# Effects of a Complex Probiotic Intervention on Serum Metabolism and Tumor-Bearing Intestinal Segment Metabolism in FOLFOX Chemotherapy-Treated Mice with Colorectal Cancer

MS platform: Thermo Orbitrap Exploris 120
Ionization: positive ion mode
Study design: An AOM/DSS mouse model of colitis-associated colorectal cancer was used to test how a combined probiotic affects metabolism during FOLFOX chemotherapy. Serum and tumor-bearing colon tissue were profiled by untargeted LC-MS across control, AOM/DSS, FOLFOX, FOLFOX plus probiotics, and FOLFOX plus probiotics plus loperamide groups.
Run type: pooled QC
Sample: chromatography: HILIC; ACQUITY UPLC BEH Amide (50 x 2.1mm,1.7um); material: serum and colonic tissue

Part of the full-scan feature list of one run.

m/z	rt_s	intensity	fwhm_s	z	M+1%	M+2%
257.932	242	2.5e5	3	-	-	-
142.938	243	1.4e6	3	-	-	-
262.888	243	8.6e5	3	-	-	-
278.862	243	7.4e5	3	-	-	-
158.912	243	6.8e5	3	-	-	-
398.811	243	2.6e5	2	-	-	-
219.097	243	2.4e5	3	-	-	-
294.836	243	2.2e5	2	-	-	-
382.837	243	2.2e5	2	-	-	-
276.119	243	3.5e6	4	1	10	3
132.077	243	3.4e6	21	-	-	-
293.098	243	1.9e6	4	1	11	-
235.092	243	1.7e6	5	1	11	-
262.103	243	9.9e5	5	1	11	-
336.088	243	6.2e5	5	-	-	-
418.205	243	5.8e5	3	-	-	-
272.088	243	5.2e5	4	-	-	-
242.079	243	3.9e5	5	-	-	-
256.094	243	3.6e5	5	-	-	-
164.920	243	3.5e5	3	-	-	-
275.135	243	3.3e5	3	-	-	-
70.065	243	3.0e5	11	-	-	-
433.205	243	2.8e5	3	-	-	-
130.050	244	2.8e6	9	1	6	-
363.187	244	1.7e6	3	1	16	-
174.087	244	1.6e6	20	-	-	-
154.074	244	1.4e6	9	-	-	-
203.103	244	1.2e6	4	-	-	-
373.030	244	1.2e6	3	-	-	-
133.061	244	1.1e6	7	-	-	-
177.123	244	1.1e6	16	1	8	-
120.065	244	1.1e6	12	-	-	-
404.168	244	1.0e6	3	-	-	-
477.005	244	8.5e5	3	-	-	-
276.191	244	8.1e5	3	-	-	-
221.113	244	7.5e5	4	-	-	-
411.745	244	7.2e5	5	2	60	-
430.193	244	7.1e5	3	-	-	-
261.119	244	6.4e5	3	-	-	-
397.208	244	6.3e5	4	-	-	-
84.044	244	6.2e5	12	-	-	-
278.160	244	5.8e5	4	2	26	-
414.246	244	4.6e5	5	1	21	-
492.979	244	4.3e5	2	-	-	-
488.235	244	3.7e5	3	-	-	-
332.157	244	3.4e5	5	-	-	-
351.159	244	3.4e5	7	-	-	-
703.575	244	3.2e5	6	1	40	-
159.076	244	2.9e5	10	-	-	-
280.139	244	2.8e5	5	-	-	-
274.103	244	2.7e5	4	-	-	-
292.114	245	1.8e6	3	1	11	-
379.038	245	9.8e5	3	-	-	-
426.048	245	8.0e5	4	1	18	-
176.103	245	6.2e5	9	-	-	-
91.050	245	6.0e5	19	-	-	-
395.012	245	5.7e5	3	-	-	-
359.156	245	5.0e5	3	-	-	-
359.204	245	4.1e5	9	-	-	-
390.198	245	3.7e5	3	-	-	-
658.126	245	3.6e5	3	-	-	-
241.031	245	3.1e5	25	-	-	-
102.055	245	2.8e5	28	-	-	-
329.157	245	2.7e5	3	-	-	-
432.221	245	2.3e5	7	-	-	-
388.231	245	2.3e5	5	-	-	-
277.085	245	2.2e5	3	-	-	-
260.172	245	2.4e6	9	1	9	4
247.129	245	2.3e6	3	-	-	-
285.119	245	6.7e5	11	-	-	-
370.052	245	4.5e5	5	-	-	-
126.102	245	3.3e5	28	-	-	-
333.141	245	2.9e5	4	-	-	-
271.104	245	2.9e5	10	-	-	-
330.073	245	2.7e5	23	-	-	-
416.251	245	2.5e5	4	-	-	-
129.066	245	2.4e5	13	-	-	-
324.059	246	3.2e6	5	1	9	-
246.156	246	3.1e6	10	1	8	-
405.198	246	1.6e6	3	-	-	-
346.041	246	1.3e6	5	1	12	-
112.087	246	7.7e5	21	-	-	-
341.096	246	6.1e5	2	-	-	-
276.166	246	3.5e5	10	-	-	-
362.015	246	3.4e5	5	-	-	-
336.140	246	2.8e5	6	-	-	-
214.969	246	2.6e5	5	-	-	-
157.083	246	2.6e5	9	-	-	-
250.645	247	8.9e5	3	2	20	-
112.050	247	7.3e5	6	-	-	-
492.242	247	4.0e5	3	-	-	-
216.985	247	3.6e5	5	-	-	-
361.183	247	3.1e5	5	-	-	-
168.077	247	2.7e5	23	-	-	-
633.332	247	2.2e5	4	-	-	-
180.088	247	2.3e6	3	-	-	-
568.139	247	1.7e6	4	1	22	10
317.193	247	1.7e6	6	1	11	-
416.226	247	6.6e5	5	1	17	-
246.108	247	4.6e5	3	-	-	-
626.308	247	4.4e5	3	2	52	-
333.188	247	3.6e5	6	-	-	-
233.113	247	3.4e5	3	-	-	-
550.128	247	3.4e5	4	-	-	-
590.120	247	3.1e5	4	-	-	-
343.197	247	2.9e5	3	-	-	-
627.176	247	2.3e5	3	-	-	-
212.043	248	2.8e6	3	-	-	-
248.160	248	9.8e5	11	1	11	-
475.263	248	6.5e5	4	1	21	-
289.187	248	5.3e5	5	-	-	-
345.213	248	4.1e5	7	-	-	-
166.086	248	2.8e5	39	-	-	-
216.014	248	2.8e5	3	-	-	-
130.159	248	2.2e5	48	-	-	-
315.080	249	3.5e6	4	1	11	-
262.151	249	2.2e6	7	1	8	-
568.185	249	2.0e6	4	1	23	-
313.064	249	1.5e6	3	-	-	-
275.160	249	1.4e6	6	-	-	-
291.082	249	8.5e5	2	-	-	-
244.022	249	8.4e5	3	-	-	-
329.038	249	8.3e5	2	-	-	-
563.230	249	8.1e5	3	1	24	-
584.159	249	7.1e5	4	-	-	-
546.203	249	7.0e5	3	1	27	-
375.199	249	5.3e5	4	-	-	-
266.004	249	4.4e5	3	-	-	-
274.990	249	3.5e5	10	-	-	-
331.044	249	2.6e5	3	-	-	-
238.135	249	2.5e5	3	-	-	-
347.167	249	2.5e5	5	-	-	-
290.964	249	2.4e5	10	-	-	-
290.146	249	2.8e6	4	1	11	4
234.145	249	2.0e6	5	1	10	-
489.115	249	1.5e6	3	1	15	-
374.215	249	1.1e6	7	1	16	-
364.065	249	6.5e5	6	-	-	-
280.092	249	3.2e5	14	-	-	-
143.081	249	2.6e5	29	-	-	-
261.156	250	3.3e6	3	1	10	5
339.097	250	2.8e6	3	1	11	-
345.071	250	2.2e6	6	1	10	-
361.079	250	2.1e6	3	1	17	30
420.163	250	1.7e6	3	-	-	-
174.135	250	1.2e6	6	1	8	-
377.053	250	8.3e5	3	-	-	-
404.226	250	5.0e5	8	-	-	-
405.210	250	3.8e5	3	-	-	-
342.166	250	3.4e5	7	-	-	-
270.169	250	3.2e5	7	-	-	-
182.058	250	3.0e5	4	-	-	-
213.098	250	3.0e5	21	-	-	-
400.230	250	2.5e5	10	-	-	-
383.061	250	2.4e5	3	-	-	-
188.176	251	1.7e6	22	1	9	-
170.092	251	1.0e6	24	-	-	-
447.068	251	5.7e5	3	-	-	-
300.203	251	5.3e5	14	-	-	-
204.087	251	5.2e5	6	-	-	-
343.234	251	4.8e5	6	-	-	-
245.149	251	4.8e5	5	-	-	-
357.225	251	3.5e5	9	-	-	-
544.284	251	3.0e5	4	-	-	-
476.247	251	4.5e5	3	-	-	-
654.096	251	4.3e5	3	-	-	-
450.158	251	2.2e5	4	-	-	-
349.054	252	2.8e6	6	1	11	-
356.076	252	1.3e6	3	-	-	-
371.036	252	1.2e6	6	1	11	-
378.058	252	4.0e5	3	-	-	-
428.176	252	2.5e5	4	-	-	-
259.093	253	1.0e6	3	-	-	-
137.046	253	5.1e5	10	-	-	-
387.010	253	3.6e5	6	-	-	-
331.198	253	2.5e5	7	-	-	-
393.018	253	2.4e5	5	-	-	-
275.171	254	2.5e6	4	1	11	-
343.209	254	1.7e6	10	1	14	-
308.102	254	1.4e6	3	-	-	-
284.053	254	1.4e6	5	-	-	-
375.199	254	1.2e6	3	-	-	-
324.046	254	7.2e5	7	-	-	-
407.229	254	6.3e5	6	1	22	-
302.064	254	5.0e5	5	-	-	-
262.140	254	4.2e5	8	-	-	-
531.293	254	3.6e5	3	2	61	-
89.107	254	6.5e5	19	-	-	-
165.051	254	6.4e5	30	-	-	-
146.165	254	4.4e5	17	-	-	-
361.183	254	3.9e5	4	-	-	-
619.269	254	3.8e5	3	-	-	-
315.172	254	2.3e5	5	-	-	-
289.162	255	2.7e6	4	1	9	4
263.087	255	1.1e6	4	1	10	-
72.081	255	1.0e6	21	-	-	-
110.071	255	7.4e5	23	-	-	-
374.156	255	6.9e5	4	-	-	-
245.077	255	6.2e5	2	-	-	-
397.256	255	6.0e5	6	1	21	-
346.208	255	5.3e5	7	1	11	-
390.210	255	4.0e5	8	-	-	-
362.203	255	3.6e5	4	-	-	-
503.258	255	3.2e5	4	-	-	-
432.221	255	3.2e5	4	-	-	-
272.172	256	3.3e6	6	1	11	-
122.081	256	1.0e6	31	-	-	-
484.117	256	9.2e5	4	-	-	-
299.085	256	9.1e5	4	-	-	-
653.112	256	5.1e5	4	-	-	-
140.002	256	4.1e5	33	-	-	-
315.059	256	3.8e5	4	-	-	-
140.093	256	3.6e5	8	-	-	-
376.194	256	3.5e5	4	-	-	-
181.028	256	3.4e5	44	-	-	-
233.150	256	2.9e5	5	-	-	-
506.099	256	2.2e5	3	-	-	-
258.144	256	2.2e5	7	-	-	-
314.121	256	5.4e5	6	-	-	-
208.118	256	4.2e5	48	-	-	-
249.072	256	3.6e5	4	-	-	-
276.155	257	2.1e6	4	1	11	-
428.037	257	1.7e6	6	1	12	-
450.019	257	4.1e5	6	-	-	-
340.081	257	3.6e5	4	-	-	-
246.181	257	2.7e5	6	-	-	-
191.139	257	2.5e5	23	-	-	-
690.354	257	2.5e5	4	-	-	-
234.087	257	2.3e5	4	-	-	-
255.134	258	3.1e5	8	-	-	-
347.193	258	2.3e5	3	-	-	-
324.059	258	1.0e6	5	1	9	-
200.953	258	5.8e5	5	-	-	-
346.041	258	3.9e5	5	-	-	-
216.927	258	2.8e5	5	-	-	-
480.280	258	2.5e5	3	-	-	-
574.809	259	1.1e6	4	2	62	-
223.075	259	3.4e5	21	-	-	-
219.134	259	3.4e5	9	-	-	-
248.078	259	2.9e5	6	-	-	-
346.055	259	2.8e5	6	-	-	-
273.037	259	2.5e5	6	-	-	-
204.134	260	2.2e6	6	1	9	-
225.123	260	9.3e5	6	1	10	-
219.005	260	4.1e5	5	-	-	-
313.030	260	3.6e5	5	-	-	-
332.193	260	2.7e5	7	-	-	-
530.773	260	2.5e5	3	-	-	-
539.290	261	4.3e5	4	2	53	-
364.065	261	1.4e6	6	1	13	-
386.047	261	3.9e5	6	-	-	-
313.112	261	3.1e5	4	-	-	-
388.219	261	3.1e5	5	-	-	-
329.193	262	2.2e6	6	1	14	-
223.082	262	1.1e6	8	1	9	-
261.156	262	9.1e5	3	-	-	-
262.176	263	1.4e6	3	1	9	-
147.113	263	5.8e5	22	-	-	-
433.204	263	3.7e5	2	-	-	-
315.203	263	3.4e5	26	-	-	-
756.870	263	2.5e5	3	2	79	-
449.078	263	5.6e5	6	1	17	-
457.252	263	3.1e5	5	-	-	-
427.095	264	2.7e6	8	1	16	8
399.145	264	9.8e5	5	1	20	-
690.597	264	3.2e5	3	-	-	-
488.258	264	2.6e5	4	-	-	-
690.347	264	2.4e5	3	2	110	-
305.001	265	5.4e5	8	-	-	-
149.128	265	5.3e5	3	-	-	-
205.118	265	4.5e5	5	-	-	-
320.975	265	4.1e5	8	-	-	-
88.076	265	3.3e5	33	-	-	-
541.298	265	3.3e5	3	-	-	-
283.019	265	2.4e6	4	1	7	-
271.153	265	2.2e6	3	2	28	-
261.037	265	9.9e5	8	-	-	-
170.058	265	8.1e5	9	-	-	-
243.026	265	7.6e5	9	1	8	-
278.063	265	6.4e5	5	-	-	-
225.016	265	6.0e5	4	-	-	-
298.993	265	4.7e5	5	-	-	-
521.067	265	4.2e5	3	-	-	-
718.379	265	3.8e5	3	3	109	-
142.948	265	3.5e5	7	-	-	-
489.231	265	3.4e5	5	2	47	-
543.049	265	3.1e5	3	-	-	-
402.979	265	3.0e5	5	-	-	-
127.039	265	2.7e5	3	-	-	-
207.005	265	2.7e5	4	-	-	-
419.225	266	3.8e5	4	-	-	-
266.160	267	8.7e5	6	1	10	-
664.172	267	2.2e5	5	-	-	-
235.071	267	1.1e6	5	1	11	-
584.133	267	1.0e6	3	-	-	-
402.056	268	8.3e5	6	1	10	-
314.668	268	3.8e5	3	-	-	-
424.038	268	3.1e5	7	-	-	-
185.990	268	2.8e5	7	-	-	-
233.149	269	3.4e6	3	1	11	-
235.092	269	1.0e6	14	-	-	-
244.165	269	9.3e5	7	1	13	-
517.742	269	2.7e5	3	2	63	-
433.216	269	2.5e5	5	-	-	-
283.967	269	2.4e5	10	-	-	-
156.042	269	2.3e5	8	-	-	-
201.964	269	2.2e5	9	-	-	-
338.076	270	1.5e6	4	1	10	-
389.132	270	4.9e5	5	1	15	-
283.045	270	3.3e6	5	1	5	2
302.164	270	8.8e5	3	2	30	-
220.004	270	4.8e5	7	-	-	-
375.098	270	2.7e5	5	-	-	-
387.089	270	2.6e5	9	-	-	-
543.075	270	2.4e5	6	-	-	-
488.258	270	2.3e5	5	-	-	-
164.008	271	1.5e6	7	-	-	-
305.027	271	1.3e6	6	1	5	-
424.065	271	9.6e5	5	1	7	-
446.046	271	3.5e5	5	-	-	-
304.161	271	3.1e5	5	-	-	-
327.009	271	2.2e5	6	-	-	-
605.310	272	1.2e6	4	2	58	-
179.982	272	3.6e5	7	-	-	-
299.970	272	2.6e5	9	-	-	-
83.060	272	2.3e6	8	-	-	-
368.077	272	2.7e5	8	-	-	-
580.991	272	2.6e5	2	-	-	-
350.067	273	1.8e6	7	1	10	-
464.081	273	8.6e5	3	1	17	-
556.138	273	4.2e5	5	-	-	-
478.920	273	3.9e5	3	-	-	-
174.112	273	2.5e5	11	-	-	-
582.164	273	2.5e5	3	-	-	-
635.141	274	9.0e5	5	1	25	-
754.179	274	5.7e5	4	1	31	-
669.079	274	5.2e5	5	1	28	52
307.083	274	4.4e5	3	2	24	-
1019.405	274	2.3e5	4	-	-	-
763.907	274	5.5e5	3	-	-	-
651.115	274	2.6e5	5	-	-	-
463.588	275	6.7e5	3	-	-	-
671.044	275	5.7e5	3	-	-	-
695.049	275	5.1e5	3	3	73	-
415.135	275	4.1e5	4	-	-	-
601.335	275	3.6e5	6	1	37	-
681.049	275	3.2e5	4	3	114	-
457.259	275	2.4e5	3	-	-	-
185.071	276	1.9e6	3	-	-	-
671.713	276	3.2e5	3	-	-	-
796.225	276	2.9e5	7	-	-	-
637.313	276	5.0e5	2	-	-	-
1045.530	276	3.5e5	3	2	122	-
334.053	276	2.2e5	13	-	-	-
619.339	277	1.4e6	2	-	-	-
524.958	277	1.1e6	3	-	-	-
125.000	277	9.0e5	7	-	-	-
325.092	277	8.6e5	6	-	-	-
347.074	277	7.7e5	6	-	-	-
86.096	277	6.0e5	11	-	-	-
929.490	277	5.8e5	3	-	-	-
98.985	277	5.5e5	5	-	-	-
243.151	277	4.1e5	34	-	-	-
455.156	277	3.3e5	5	-	-	-
1010.010	277	3.0e5	4	-	-	-
507.073	277	2.5e5	6	-	-	-
286.087	278	2.1e6	9	1	14	-
222.029	278	1.9e6	8	-	-	-
394.087	278	8.8e5	5	-	-	-
487.098	278	8.6e5	6	-	-	-
304.032	278	7.2e5	9	-	-	-
539.290	278	3.7e5	3	-	-	-
499.973	278	2.4e5	7	-	-	-
618.354	278	1.2e6	3	3	79	-
326.014	278	6.1e5	11	-	-	-
389.121	278	4.8e5	6	-	-	-
366.053	278	4.4e5	9	-	-	-
427.108	278	4.2e5	3	-	-	-
304.098	278	3.8e5	7	-	-	-
198.088	278	2.1e5	9	-	-	-
184.090	279	1.3e6	7	-	-	-
184.007	279	8.6e5	7	-	-	-
352.064	279	3.2e5	11	-	-	-
585.074	279	3.0e5	6	-	-	-
560.286	279	2.7e5	3	-	-	-
405.095	279	2.3e5	4	-	-	-
342.017	280	1.1e6	9	-	-	-
341.988	280	3.6e5	11	-	-	-
443.965	280	3.3e5	10	-	-	-
421.983	280	2.2e5	8	-	-	-
340.028	280	1.1e6	13	1	12	-
345.078	280	8.9e5	5	-	-	-
98.985	280	4.0e5	3	-	-	-
696.556	280	2.7e5	3	-	-	-
717.704	280	2.5e5	3	-	-	-
204.147	281	3.1e5	21	-	-	-
655.935	281	2.5e5	5	-	-	-
375.224	282	1.2e6	3	-	-	-
363.999	282	3.2e5	10	-	-	-
474.754	282	2.4e5	3	-	-	-
